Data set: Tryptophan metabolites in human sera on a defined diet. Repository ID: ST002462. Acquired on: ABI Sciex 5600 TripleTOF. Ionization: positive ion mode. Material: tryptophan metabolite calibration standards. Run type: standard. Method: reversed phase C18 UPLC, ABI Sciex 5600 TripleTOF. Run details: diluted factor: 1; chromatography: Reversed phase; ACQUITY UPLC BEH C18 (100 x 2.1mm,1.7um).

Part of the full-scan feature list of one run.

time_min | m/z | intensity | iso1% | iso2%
14.80 | 337.280 | 9.4e1 | - | -
14.80 | 241.134 | 9.3e1 | - | -
14.80 | 243.915 | 9.1e1 | - | -
14.80 | 127.052 | 8.8e1 | - | -
14.80 | 235.234 | 7.7e1 | - | -
14.80 | 166.008 | 7.5e1 | - | -
14.80 | 351.148 | 7.3e1 | - | -
14.80 | 153.146 | 6.6e1 | - | -
14.80 | 147.128 | 5.6e1 | - | -
14.80 | 119.097 | 5.4e1 | - | -
14.80 | 157.141 | 5.3e1 | - | -
14.80 | 67.046 | 5.2e1 | - | -
14.84 | 251.212 | 1.5e2 | - | -
14.84 | 157.101 | 1.2e2 | - | -
14.84 | 184.908 | 7.6e1 | - | -
14.84 | 195.197 | 6.8e1 | - | -
14.84 | 125.119 | 4.8e1 | - | -
14.87 | 90.515 | 2.4e2 | - | -
14.87 | 266.206 | 2.2e2 | - | -
14.87 | 153.143 | 1.6e2 | - | -
14.87 | 123.065 | 1.5e2 | - | -
14.87 | 181.108 | 1.5e2 | - | -
14.87 | 145.969 | 1.5e2 | - | -
14.87 | 275.199 | 1.5e2 | - | -
14.87 | 209.108 | 1.5e2 | - | -
14.87 | 323.190 | 1.4e2 | - | -
14.87 | 113.143 | 1.4e2 | - | -
14.87 | 94.074 | 1.4e2 | - | -
14.87 | 281.175 | 1.3e2 | - | -
14.87 | 277.177 | 1.3e2 | - | -
14.87 | 253.212 | 1.3e2 | - | -
14.87 | 365.184 | 1.2e2 | - | -
14.87 | 109.111 | 1.1e2 | - | -
14.87 | 107.095 | 1.1e2 | - | -
14.87 | 253.135 | 1.0e2 | - | -
14.87 | 178.144 | 1.0e2 | - | -
14.87 | 144.082 | 9.9e1 | - | -
14.87 | 383.257 | 9.9e1 | - | -
14.87 | 237.178 | 8.9e1 | - | -
14.87 | 102.964 | 8.9e1 | - | -
